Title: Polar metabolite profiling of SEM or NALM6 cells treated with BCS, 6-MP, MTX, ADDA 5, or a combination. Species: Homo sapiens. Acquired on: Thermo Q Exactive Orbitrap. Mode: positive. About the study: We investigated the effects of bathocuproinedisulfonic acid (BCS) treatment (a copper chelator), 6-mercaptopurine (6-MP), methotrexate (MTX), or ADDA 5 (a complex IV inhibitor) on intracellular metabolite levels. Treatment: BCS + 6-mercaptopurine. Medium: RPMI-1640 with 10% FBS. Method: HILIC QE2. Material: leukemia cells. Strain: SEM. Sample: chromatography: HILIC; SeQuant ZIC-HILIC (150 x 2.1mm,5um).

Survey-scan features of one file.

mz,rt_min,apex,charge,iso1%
154.074,9.66,4.7e6,-,-
180.087,9.69,1.0e7,1,6
162.076,9.71,3.1e7,1,7
144.066,9.71,5.1e6,1,7
125.000,9.71,2.9e6,-,-
206.055,9.76,3.0e6,-,-
184.073,9.78,4.1e8,1,5
367.139,9.78,1.5e7,1,10
399.144,9.78,5.9e6,1,16
144.066,9.78,3.8e6,1,9
350.071,9.81,1.7e6,1,17
184.084,9.83,1.9e6,-,-
220.081,9.83,1.6e6,-,-
84.044,9.86,4.4e6,-,-
262.050,9.88,5.3e6,1,4
134.045,9.88,1.8e6,-,-
263.087,9.91,8.4e6,1,11
688.134,9.91,3.6e6,1,31
149.023,9.91,1.7e6,-,-
527.051,9.93,1.9e6,-,-
505.069,9.95,8.1e7,1,20
508.073,9.98,1.3e7,1,17
419.081,9.98,2.7e6,1,18
306.075,9.98,1.9e6,-,-
173.021,10.03,9.0e6,1,3
98.984,10.03,5.4e6,-,-
477.081,10.03,3.4e6,1,20
293.097,10.05,9.7e6,1,11
321.092,10.05,3.2e6,1,12
250.092,10.13,6.0e6,1,10
428.036,10.17,3.3e6,1,11
302.086,10.17,2.3e6,1,12
205.082,10.17,1.5e6,1,12
131.118,10.20,2.3e6,-,-
230.066,10.25,2.3e6,1,12
166.071,10.27,2.9e8,1,6
120.066,10.27,9.9e6,1,4
608.089,10.27,4.1e6,1,20
320.108,10.27,1.8e6,1,14
204.087,10.30,1.9e6,1,10
210.061,10.39,2.3e7,1,6
192.050,10.39,1.8e7,1,7
174.040,10.39,5.2e6,1,7
84.044,10.39,3.2e6,-,-
228.071,10.39,1.6e6,-,-
233.027,10.44,8.4e6,1,8
191.066,10.44,6.1e6,1,7
402.087,10.44,3.0e6,1,11
350.071,10.47,4.8e6,1,12
407.043,10.47,1.8e6,1,15
208.045,10.49,2.1e6,1,9
291.082,10.51,2.2e6,1,12
204.050,10.54,8.9e6,1,8
168.029,10.54,1.8e6,1,9
231.011,10.56,1.1e7,1,6
226.056,10.56,2.0e6,-,-
314.108,10.61,2.8e6,1,11
165.087,10.64,1.1e8,-,-
278.087,10.64,8.0e7,1,11
277.103,10.64,3.9e7,-,-
231.097,10.64,3.4e7,-,-
321.092,10.64,2.9e7,-,-
295.113,10.64,2.7e7,-,-
296.097,10.64,2.7e7,1,10
322.076,10.64,1.8e7,-,-
260.076,10.64,1.7e7,-,-
147.076,10.64,1.7e7,1,5
232.081,10.64,1.5e7,-,-
249.108,10.64,1.4e7,-,-
289.055,10.64,1.4e7,-,-
242.066,10.64,1.3e7,-,-
275.087,10.64,8.4e6,1,10
303.082,10.64,7.9e6,-,-
402.087,10.64,7.8e6,-,-
365.082,10.64,7.7e6,-,-
340.087,10.64,7.5e6,-,-
213.087,10.64,7.0e6,1,11
366.066,10.64,6.7e6,-,-
259.092,10.64,6.5e6,-,-
250.092,10.64,6.3e6,-,-
319.077,10.64,6.2e6,-,-
339.103,10.64,5.7e6,-,-
304.066,10.64,5.6e6,-,-
384.076,10.64,5.5e6,-,-
214.071,10.64,5.1e6,-,-
324.092,10.64,4.7e6,-,-
118.086,10.64,4.6e6,1,5
257.077,10.64,4.2e6,-,-
195.076,10.64,3.8e6,-,-
239.066,10.64,3.6e6,-,-
164.103,10.64,3.0e6,-,-
247.092,10.64,2.9e6,-,-
276.071,10.64,2.8e6,1,9
389.118,10.64,2.8e6,-,-
418.097,10.64,2.5e6,-,-
224.055,10.64,2.5e6,-,-
251.087,10.64,2.4e6,-,-
454.118,10.64,2.4e6,-,-
451.119,10.64,2.4e6,-,-
112.039,10.64,2.4e6,-,-
